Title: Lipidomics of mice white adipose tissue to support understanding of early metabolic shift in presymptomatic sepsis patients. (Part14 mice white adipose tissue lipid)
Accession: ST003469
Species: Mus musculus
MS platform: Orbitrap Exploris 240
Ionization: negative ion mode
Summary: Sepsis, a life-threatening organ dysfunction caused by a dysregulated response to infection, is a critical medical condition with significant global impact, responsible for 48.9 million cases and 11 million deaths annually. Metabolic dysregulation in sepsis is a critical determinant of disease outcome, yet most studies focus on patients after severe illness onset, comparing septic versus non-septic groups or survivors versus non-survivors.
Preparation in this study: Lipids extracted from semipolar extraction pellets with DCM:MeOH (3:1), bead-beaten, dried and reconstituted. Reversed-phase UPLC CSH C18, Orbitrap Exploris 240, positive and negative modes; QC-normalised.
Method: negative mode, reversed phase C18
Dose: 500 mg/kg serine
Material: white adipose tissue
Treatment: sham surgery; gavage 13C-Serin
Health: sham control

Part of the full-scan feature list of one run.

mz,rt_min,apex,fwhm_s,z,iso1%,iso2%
595.095,0.82,6.2e6,3,1,42,27
614.020,0.82,6.1e6,3,1,45,54
409.930,0.82,3.7e6,5,1,20,62
419.958,0.82,3.0e6,5,1,21,45
373.039,0.82,2.2e6,4,1,19,18
652.062,0.87,2.4e6,3,1,45,35
447.972,0.88,1.6e7,4,1,29,43
458.001,0.88,1.1e7,4,1,32,16
429.047,0.89,1.9e7,4,1,31,15
437.943,0.89,6.0e6,4,1,31,77
680.075,0.89,5.3e6,3,1,56,43
415.031,0.92,3.0e6,3,1,27,16
433.956,0.92,2.7e6,3,1,29,48
223.028,0.96,2.6e6,5,-,-,-
313.078,1.02,2.0e6,4,1,19,14
505.045,1.05,8.8e6,3,1,37,24
513.941,1.05,3.5e6,3,1,34,84
523.969,1.05,3.1e6,3,1,38,58
389.076,1.06,1.1e7,3,1,31,17
435.082,1.06,5.8e6,3,1,32,18
202.079,1.06,2.9e6,4,1,13,-
503.066,1.07,2.5e7,5,1,36,19
532.019,1.07,1.3e7,5,1,38,21
828.113,1.07,6.2e6,3,1,81,-
564.331,1.07,6.1e6,4,1,31,8
373.045,1.07,2.9e6,3,1,30,24
521.991,1.08,1.6e7,5,1,36,50
511.962,1.08,6.3e6,5,1,34,76
489.014,1.08,1.7e6,4,1,31,22
221.155,1.10,2.5e6,3,1,15,-
507.975,1.26,2.9e6,4,1,36,55
489.050,1.26,2.9e6,4,1,37,21
533.059,1.34,3.3e6,3,1,35,28
551.983,1.34,3.0e6,3,1,47,58
373.045,1.34,2.8e6,3,1,25,18
562.012,1.34,1.9e6,3,1,35,28
417.135,1.34,1.7e6,3,1,22,6
503.066,1.35,6.2e6,5,1,34,24
521.991,1.35,5.5e6,5,1,37,51
540.330,1.35,5.3e6,4,1,29,7
532.019,1.35,2.9e6,5,1,42,25
206.973,1.35,2.9e6,20,-,-,-
297.047,1.35,2.1e6,7,-,-,-
511.962,1.36,2.0e6,5,1,36,86
581.958,1.38,3.0e6,3,1,40,63
563.033,1.38,2.8e6,3,1,46,29
573.390,1.40,3.5e6,4,1,31,6
447.064,1.40,1.5e6,4,1,40,23
202.079,1.41,3.6e6,4,1,11,-
589.978,1.41,2.2e6,6,-,-,-
577.085,1.42,3.2e7,6,1,44,27
596.010,1.42,1.5e7,6,1,47,54
223.028,1.42,1.2e7,4,-,-,-
239.060,1.42,1.1e7,4,-,-,-
606.038,1.42,9.8e6,6,1,48,28
373.045,1.42,9.5e6,3,1,30,18
976.150,1.42,9.5e6,4,1,90,86
1014.125,1.42,3.7e6,5,1,78,42
1012.126,1.42,3.2e6,5,1,92,-
993.202,1.42,2.7e6,4,1,69,66
463.095,1.42,2.1e6,3,1,38,31
240.059,1.42,1.6e6,4,1,8,-
585.981,1.45,8.8e6,6,1,43,88
678.978,1.48,2.0e6,3,1,26,-
473.073,1.80,4.0e6,5,1,30,16
491.998,1.80,2.3e6,5,1,32,47
502.027,1.80,1.6e6,4,1,38,18
568.362,1.91,5.5e6,5,1,30,7
206.973,1.91,3.3e6,31,1,5,2
670.028,1.98,1.1e7,8,-,-,-
659.999,1.98,8.1e6,9,1,57,104
651.104,2.00,2.7e7,6,1,55,36
1162.163,2.00,4.4e6,5,1,79,64
202.079,2.00,3.9e6,5,1,12,-
1160.164,2.00,3.7e6,5,1,94,-
663.995,2.00,3.0e6,8,1,44,-
239.060,2.01,4.5e7,5,-,-,-
223.028,2.01,2.6e7,5,-,-,-
313.078,2.01,2.0e7,5,1,20,14
581.140,2.01,9.0e6,3,1,49,30
1124.188,2.01,8.2e6,5,1,97,95
672.026,2.01,7.2e6,8,1,47,27
240.059,2.01,5.7e6,5,1,8,7
241.056,2.01,4.5e6,4,-,-,-
224.027,2.01,3.2e6,4,1,15,9
297.047,2.01,2.8e6,4,-,-,-
225.025,2.01,2.6e6,5,-,-,-
1141.239,2.01,2.5e6,4,1,97,92
480.309,2.01,1.8e6,4,1,27,-
571.111,2.02,2.8e6,5,1,43,69
680.057,2.03,7.1e6,7,1,54,38
671.029,2.03,5.9e6,8,-,-,-
454.134,2.13,5.4e6,3,1,23,62
490.111,2.13,3.2e6,3,1,23,95
445.238,2.15,3.5e6,6,1,23,4
666.536,2.16,5.8e6,4,-,-,-
325.184,2.16,1.7e6,5,1,20,6
311.169,2.16,1.6e6,5,1,20,6
667.533,2.17,2.6e7,4,1,40,10
567.088,2.22,4.1e7,3,1,50,35
521.082,2.22,1.2e7,3,1,46,33
454.134,2.22,6.2e6,3,1,24,60
490.111,2.22,2.8e6,4,1,20,99
507.121,2.22,2.1e6,4,1,44,27
299.026,2.22,2.0e6,3,-,-,-
557.059,2.23,2.4e6,3,1,48,61
635.075,2.23,2.1e6,4,1,53,28
671.099,2.26,4.9e6,4,1,65,49
447.064,2.27,1.6e6,5,1,37,-
577.085,2.33,2.3e7,3,1,47,28
585.981,2.33,1.5e7,3,1,39,84
596.009,2.33,1.5e7,3,1,45,60
976.150,2.33,5.0e6,3,1,92,81
589.975,2.33,4.3e6,3,1,36,-
497.093,2.34,1.4e7,4,1,40,58
924.239,2.34,7.7e6,3,1,74,42
923.238,2.34,6.2e6,3,-,-,-
606.038,2.34,5.0e6,4,1,49,28
575.109,2.34,4.0e6,3,1,41,-
501.087,2.34,1.8e6,5,-,-,-
465.111,2.36,1.1e7,4,1,27,-
461.116,2.37,4.5e8,4,1,44,26
507.121,2.37,2.2e8,6,1,43,27
202.079,2.37,1.2e7,5,1,12,-
417.072,2.37,2.2e6,5,1,42,-
371.065,2.37,1.6e6,4,1,28,-
203.087,2.38,3.7e6,5,-,-,-
642.395,2.38,1.5e6,3,1,64,-
440.074,2.39,4.7e6,6,1,24,83
450.103,2.39,4.1e6,5,1,20,59
206.973,2.39,3.4e6,31,-,-,-
325.184,2.39,3.3e6,4,1,19,-
311.169,2.39,3.3e6,4,1,27,-
279.233,2.39,3.0e6,4,1,18,-
470.161,2.39,2.2e6,4,1,34,-
460.132,2.39,2.2e6,4,-,-,-
441.207,2.39,2.1e6,3,-,-,-
304.914,2.39,2.0e6,7,-,-,-
704.395,2.39,2.0e6,3,-,-,-
339.199,2.39,1.8e6,4,-,-,-
421.226,2.39,1.8e6,3,-,-,-
444.068,2.39,1.7e6,5,-,-,-
297.153,2.39,1.6e6,3,-,-,-
379.158,2.40,1.5e6,5,1,34,-
671.099,2.41,1.7e7,3,1,66,48
389.076,2.41,6.1e6,6,1,31,20
567.088,2.41,5.7e6,4,1,44,29
717.105,2.42,9.8e6,3,1,61,49
445.085,2.42,2.0e6,4,1,43,29
373.045,2.42,1.8e6,4,1,20,19
744.047,2.89,9.8e6,8,-,-,-
734.018,2.89,7.9e6,8,1,59,101
746.045,2.89,6.8e6,8,1,51,-
738.014,2.89,3.3e6,8,1,43,23
725.122,2.90,2.0e7,7,1,62,45
755.077,2.90,3.2e6,8,-,-,-
1272.225,2.91,5.2e6,6,1,117,-
202.079,2.91,5.2e6,5,1,12,-
313.078,2.92,8.6e7,4,1,23,13
655.159,2.92,4.0e7,4,1,61,42
239.060,2.92,1.5e7,5,-,-,-
223.028,2.92,7.8e6,5,-,-,-
297.047,2.92,7.5e6,5,-,-,-
387.097,2.92,6.9e6,4,1,33,16
645.130,2.92,5.7e6,7,1,57,75
1308.202,2.92,2.7e6,7,1,129,-
681.156,2.92,2.3e6,5,1,61,39
1289.277,2.92,1.9e6,6,-,-,-
240.059,2.92,1.8e6,5,1,12,-
298.047,2.92,1.7e6,5,-,-,-
241.056,2.92,1.7e6,5,-,-,-
203.087,2.92,1.6e6,5,-,-,-
1290.277,2.93,2.5e6,6,1,103,84
754.076,2.94,5.4e6,8,-,-,-
756.075,2.94,2.4e6,8,1,45,-
729.120,2.94,1.7e6,7,-,-,-
745.048,2.96,5.9e6,8,-,-,-
748.043,2.96,2.0e6,8,1,47,17
482.166,3.01,5.1e6,4,1,26,61
492.194,3.01,3.0e6,4,1,27,30
595.101,3.02,5.9e6,3,1,54,38
416.074,3.03,3.0e6,5,1,18,90
518.143,3.10,2.2e6,3,1,23,91
723.595,3.14,4.2e7,3,1,45,12
473.270,3.14,2.6e6,6,1,25,5
502.223,3.14,1.9e6,5,1,28,-
791.583,3.14,1.8e6,3,1,48,12
722.598,3.15,1.0e7,3,-,-,-
311.169,3.15,4.6e6,4,1,19,4
325.184,3.15,4.4e6,4,1,20,4
393.277,3.15,3.8e6,3,1,25,34
281.249,3.15,2.9e6,4,1,20,-
339.200,3.15,2.3e6,4,1,25,5
421.226,3.15,2.2e6,5,1,21,-
297.153,3.15,2.0e6,4,1,17,5
671.099,3.17,6.1e6,4,1,56,41
641.107,3.19,8.4e6,3,1,58,42
482.166,3.19,4.9e6,4,1,26,65
373.045,3.19,2.6e6,7,1,26,20
518.143,3.20,1.9e6,5,1,25,93
581.140,3.23,6.3e6,8,1,49,31
710.049,3.23,3.9e6,3,1,60,47
521.082,3.24,2.6e7,4,1,44,33
611.132,3.24,8.8e6,4,1,59,41
725.125,3.24,5.9e6,5,1,57,38
647.109,3.24,5.0e6,4,1,60,63
700.020,3.24,3.5e6,3,1,62,75
657.137,3.24,2.6e6,4,1,57,42
674.128,3.24,1.6e6,4,1,64,44
681.096,3.25,1.9e6,3,1,57,32
445.084,3.26,8.0e7,4,1,40,25
670.028,3.26,1.6e7,5,1,51,68
651.103,3.26,1.3e7,4,1,49,34
535.135,3.26,8.4e6,4,1,49,32
680.057,3.26,8.3e6,5,1,56,34
659.999,3.26,7.5e6,3,1,52,92
571.111,3.26,5.7e6,4,1,52,63
663.994,3.26,2.9e6,3,1,39,17
202.079,3.26,2.6e6,5,1,14,-
1124.187,3.26,1.7e6,3,1,106,72
449.079,3.26,1.7e6,5,1,26,-
223.028,3.30,2.4e6,5,-,-,-
731.066,3.32,2.6e6,3,1,60,53
206.973,3.32,2.2e6,10,1,6,-
717.105,3.33,6.2e6,3,1,62,52
671.099,3.33,4.1e6,3,1,62,48
641.107,3.33,1.7e6,3,1,51,42
744.045,3.43,1.6e6,5,1,52,-
521.082,3.45,4.7e7,4,1,47,32
611.133,3.45,1.5e7,4,1,54,36
746.025,3.45,1.2e7,5,1,61,76
727.097,3.45,9.8e6,5,1,63,47
725.125,3.45,9.3e6,5,1,60,-
735.996,3.45,8.5e6,4,1,55,106
756.054,3.45,6.3e6,5,1,62,42
647.109,3.45,5.2e6,4,1,57,64
674.128,3.45,3.8e6,4,1,47,39
1276.184,3.45,3.2e6,3,1,98,100
202.079,3.45,3.1e6,4,1,13,-
657.138,3.45,3.1e6,4,1,57,46
567.088,3.45,3.0e6,4,1,55,30
671.099,3.45,2.6e6,3,-,-,-
672.100,3.45,1.9e6,3,1,56,27
681.078,3.56,1.5e6,4,1,51,37
822.062,3.71,1.7e6,10,1,43,-
799.141,3.73,1.3e7,8,1,65,53
1461.237,3.73,1.6e6,6,1,70,40
729.177,3.74,1.2e8,4,1,66,51
313.078,3.74,6.5e7,4,1,23,13
239.060,3.74,4.2e7,4,-,-,-
387.097,3.74,2.7e7,4,1,30,17
223.028,3.74,1.6e7,4,-,-,-
719.149,3.74,9.5e6,5,1,58,73
240.058,3.74,5.5e6,4,1,12,-
297.047,3.74,4.7e6,4,-,-,-
202.079,3.74,4.6e6,5,1,12,-
241.056,3.74,4.0e6,4,-,-,-
1420.263,3.74,3.9e6,5,1,116,-
828.094,3.74,3.9e6,8,1,63,60
755.174,3.74,3.1e6,5,-,-,-
1456.240,3.74,2.2e6,6,1,138,-
225.025,3.74,2.0e6,4,-,-,-
224.027,3.74,1.9e6,4,1,16,-
203.087,3.74,1.7e6,5,-,-,-
756.175,3.75,2.5e6,5,1,67,27
447.064,3.76,1.8e6,4,1,42,21
519.103,3.77,1.0e7,5,1,46,31
818.065,3.78,6.5e6,10,1,66,78
443.247,3.78,1.6e6,5,1,40,13
810.034,3.79,7.1e6,10,1,55,43
808.037,3.79,6.1e6,10,1,67,-
744.047,3.80,1.7e6,4,1,58,81
774.039,3.87,2.5e6,4,1,62,78
784.068,3.87,2.1e6,4,1,64,46
595.101,3.88,2.7e6,5,1,54,39
570.153,3.97,2.8e6,4,1,33,92
715.125,3.97,1.9e6,6,1,61,47
580.181,3.98,3.4e6,5,1,34,63
671.098,4.01,1.7e6,4,1,61,46
444.106,4.02,2.4e6,5,1,21,89
803.105,4.02,2.0e6,4,1,80,61
731.066,4.02,1.9e6,4,1,65,53
595.101,4.03,2.9e7,5,1,56,41
641.107,4.03,1.9e6,4,1,57,42
505.051,4.03,1.5e6,5,1,46,34
799.142,4.06,2.1e6,8,1,63,45
655.159,4.09,2.6e6,5,1,58,46
206.973,4.09,1.7e6,55,-,-,-
297.047,4.10,2.1e6,4,-,-,-
431.032,4.10,1.6e6,3,1,35,22
223.028,4.11,3.5e6,3,-,-,-
818.065,4.12,2.0e6,5,1,66,82
739.156,4.15,3.9e6,4,1,54,37
748.052,4.15,3.8e6,5,1,54,98
758.080,4.15,3.0e6,4,1,56,63
752.047,4.15,1.5e6,5,1,43,20
924.037,4.36,1.6e6,6,1,74,88
916.007,4.37,3.7e6,6,1,58,49
914.009,4.37,3.2e6,6,1,68,-
905.978,4.37,1.8e6,6,1,61,60
905.113,4.37,1.7e6,6,1,75,64
743.139,4.41,1.7e7,6,1,68,57
850.037,4.41,2.7e6,10,1,72,89
831.113,4.41,1.6e6,9,1,71,72
671.099,4.42,6.6e6,9,1,65,46
202.079,4.42,1.8e6,6,1,7,-
860.066,4.42,1.6e6,10,1,74,60
755.096,4.44,8.3e6,5,1,61,44
765.990,4.44,8.0e6,6,1,49,40
763.992,4.44,7.3e6,6,1,60,-
774.021,4.44,5.6e6,5,1,62,76
755.961,4.44,2.6e6,5,1,53,51
784.050,4.44,2.0e6,5,1,65,46
753.964,4.44,1.9e6,5,1,63,-
902.114,4.73,3.0e6,10,1,76,-
820.186,4.74,2.0e6,6,1,72,57
202.079,4.75,6.2e6,5,1,14,-
225.025,4.75,4.7e6,5,-,-,-
203.087,4.75,2.4e6,5,-,-,-
803.196,4.76,1.4e8,5,1,73,63
239.060,4.76,1.1e8,5,-,-,-
223.028,4.76,4.4e7,5,-,-,-
313.078,4.76,2.0e7,5,1,20,15
240.059,4.76,1.5e7,5,1,8,7
387.097,4.76,1.3e7,5,1,29,17
241.056,4.76,1.1e7,5,-,-,-
793.168,4.76,8.7e6,6,1,74,89
224.027,4.76,6.1e6,5,1,10,-
829.193,4.76,3.1e6,5,1,73,61
904.113,4.76,1.9e6,10,-,-,-
297.047,4.76,1.7e6,5,1,17,-
873.159,4.79,1.0e7,10,1,75,68
882.055,4.81,6.0e6,12,1,71,-
892.084,4.81,5.5e6,11,1,79,96
884.053,4.82,6.9e6,12,1,62,49
789.144,4.92,1.9e7,5,1,73,61
671.099,4.92,1.4e7,5,1,59,46
743.139,4.92,1.2e7,5,1,68,52
916.007,4.92,5.7e6,5,1,66,49
914.009,4.92,4.9e6,5,1,72,-
905.113,4.92,4.1e6,5,1,77,63
924.037,4.92,3.0e6,5,1,75,90
905.978,4.92,2.0e6,5,1,55,67
563.130,5.14,1.8e6,5,1,46,37
714.054,5.15,6.2e6,7,1,57,67
695.130,5.15,6.1e6,6,1,54,37
704.026,5.15,4.9e6,7,1,56,94
724.083,5.15,2.8e6,7,1,59,38
708.021,5.15,1.8e6,7,1,39,21
789.144,5.16,2.3e6,5,1,72,60
743.139,5.28,6.3e7,5,1,71,59
870.001,5.28,9.7e6,6,1,62,53
868.003,5.28,8.6e6,6,1,73,-
888.061,5.28,3.6e6,6,1,81,65
202.079,5.28,3.1e6,5,1,11,-
789.144,5.28,1.9e6,5,1,60,50
878.032,5.29,1.2e7,6,1,72,94
779.115,5.29,7.5e6,5,1,69,82
857.131,5.29,6.6e6,6,1,70,-
806.134,5.29,6.4e6,6,1,72,59
859.110,5.29,5.9e6,6,1,73,61
822.070,5.40,4.3e6,6,1,64,109
814.039,5.40,2.0e6,6,1,58,57
812.042,5.40,1.6e6,6,1,56,-
813.174,5.41,4.0e6,6,1,64,47
893.155,5.41,3.0e6,5,1,88,79
832.099,5.41,2.9e6,6,1,68,78
888.061,5.53,2.1e6,6,1,79,65
743.139,5.54,9.2e6,5,1,71,56
878.032,5.54,7.1e6,6,1,72,87
870.001,5.54,5.4e6,5,1,62,52
868.003,5.54,4.5e6,5,1,72,-
859.105,5.54,3.4e6,6,1,73,64
1028.049,5.65,1.7e6,7,1,84,107
893.155,5.66,1.8e6,9,1,81,78
840.009,5.73,2.4e6,6,1,54,44
829.115,5.73,1.6e6,6,1,71,54
838.011,5.74,2.0e6,7,1,68,-
1028.049,5.82,3.1e6,7,1,82,104
1020.018,5.82,2.0e6,7,1,67,56
803.105,5.82,1.8e6,7,1,73,63
1018.020,5.82,1.5e6,7,1,93,-
1009.126,5.82,1.5e6,7,1,86,73
893.155,5.83,4.7e6,7,1,84,77
778.044,5.87,2.3e6,6,1,59,108
769.148,5.87,1.9e6,6,1,59,44
789.144,5.96,8.5e6,6,1,76,60
743.139,5.96,8.2e6,6,1,75,59
870.001,5.96,7.9e6,5,1,58,49
878.032,5.96,7.1e6,6,1,72,90
868.003,5.96,6.6e6,5,1,72,-
859.107,5.96,4.2e6,6,1,75,65
857.131,5.96,4.0e6,6,1,71,-
779.115,5.96,3.0e6,5,1,74,86
888.061,5.96,2.0e6,5,1,76,58
806.135,5.97,1.6e6,6,1,69,61
206.973,6.02,1.8e6,75,-,-,-
856.040,6.05,3.0e6,4,1,54,43
854.042,6.05,2.6e6,4,1,67,-
864.070,6.05,2.0e6,4,1,67,83
